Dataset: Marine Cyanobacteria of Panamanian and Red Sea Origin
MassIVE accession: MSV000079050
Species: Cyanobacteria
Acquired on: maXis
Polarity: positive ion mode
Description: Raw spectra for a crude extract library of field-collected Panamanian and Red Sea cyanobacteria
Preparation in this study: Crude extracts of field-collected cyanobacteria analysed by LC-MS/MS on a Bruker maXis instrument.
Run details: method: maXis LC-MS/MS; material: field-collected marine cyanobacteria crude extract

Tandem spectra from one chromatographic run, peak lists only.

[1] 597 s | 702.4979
- s (> 20 %): 659.289, 660.291
- m (5–20 %): 308.183, 445.287, 661.294, 702.488
- w (≤ 5 %): 318.204, 401.305, 659.171, 662.300, 677.295

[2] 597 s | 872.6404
- s (> 20 %): 184.074, 309.280, 393.073, 441.265, 872.628
- m (5–20 %): 109.099, 111.045, 310.291, 319.191, 337.215, 353.306, 371.206, 371.248, 430.214, 514.309, 571.359, 582.249, 637.300, 788.116, 869.470

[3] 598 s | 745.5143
- s (> 20 %): 745.507
- m (5–20 %): 186.151, 659.283, 741.480, 742.473
- w (≤ 5 %): 96.124, 107.087, 137.096, 184.074, 185.157, 203.114, 351.217, 371.182, 413.270, 418.294, 428.294, 428.776, 533.784, 637.308, 741.550, 743.268, 743.379

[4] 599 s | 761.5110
- s (> 20 %): 761.503
- w (≤ 5 %): 54.929, 121.062, 131.089, 184.072, 185.155, 186.159, 187.164, 303.179, 348.215, 376.216, 411.227, 620.426, 682.465, 684.481, 709.258, 757.538, 758.555, 759.401, 759.482, 759.505, 759.571

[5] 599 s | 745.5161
- s (> 20 %): 745.509
- m (5–20 %): 147.117, 184.073
- w (≤ 5 %): 133.098, 151.113, 186.160, 187.162, 288.190, 313.275, 372.215, 412.320, 418.292, 424.240, 552.341, 659.283, 708.511, 727.464, 741.481, 742.453, 743.404, 743.493, 743.638

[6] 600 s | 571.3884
- s (> 20 %): 571.381
- m (5–20 %): 127.934, 187.111, 281.135, 399.733, 413.252, 551.411, 569.400
- w (≤ 5 %): 221.130, 314.142, 371.111, 427.258, 568.393

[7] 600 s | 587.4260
- s (> 20 %): 144.079, 157.102, 161.092, 244.138, 255.057, 297.213, 309.260, 331.180, 336.221, 378.167, 385.262, 418.216, 421.251, 427.285, 441.309, 470.324, 573.208, 581.295, 584.373, 585.284, 585.378, 585.428

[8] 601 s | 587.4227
- s (> 20 %): 587.416
- m (5–20 %): 95.084, 149.101, 150.125, 186.078, 216.138, 220.031, 225.134, 235.142, 257.193, 262.151, 283.119, 288.189, 291.193, 331.167, 365.770, 389.246, 418.225, 427.287, 504.277, 530.344, 585.387

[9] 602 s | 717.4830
- s (> 20 %): 717.474
- m (5–20 %): 184.073, 308.184, 715.495
- w (≤ 5 %): 97.077, 133.087, 185.153, 194.156, 219.120, 309.277, 313.190, 314.091, 371.220, 417.299, 488.290, 559.349, 684.493, 687.436, 703.490, 714.402, 714.550, 715.448

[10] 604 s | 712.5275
- s (> 20 %): 185.154, 712.518
- m (5–20 %): 121.098, 173.129, 184.170, 186.155, 199.148, 201.036, 221.155, 548.323, 549.641, 595.396, 709.472, 710.469
- w (≤ 5 %): 159.132, 187.155, 302.192, 317.234, 394.124, 649.492, 708.518, 710.377

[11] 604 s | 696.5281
- s (> 20 %): 185.153
- m (5–20 %): 133.086, 135.130, 146.074, 161.134, 173.129, 186.154, 187.161, 204.172, 286.203, 309.279, 310.281, 311.155, 342.718, 640.440, 662.456, 679.489, 680.477, 693.433, 693.472, 693.533, 696.519

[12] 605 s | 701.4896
- s (> 20 %): 109.104, 114.092, 135.112, 147.119, 155.108, 161.134, 184.074, 189.087, 195.113, 264.266, 286.201, 308.185, 309.275, 310.281, 401.307, 445.298, 474.317, 668.486, 680.452, 682.466, 685.467, 699.449
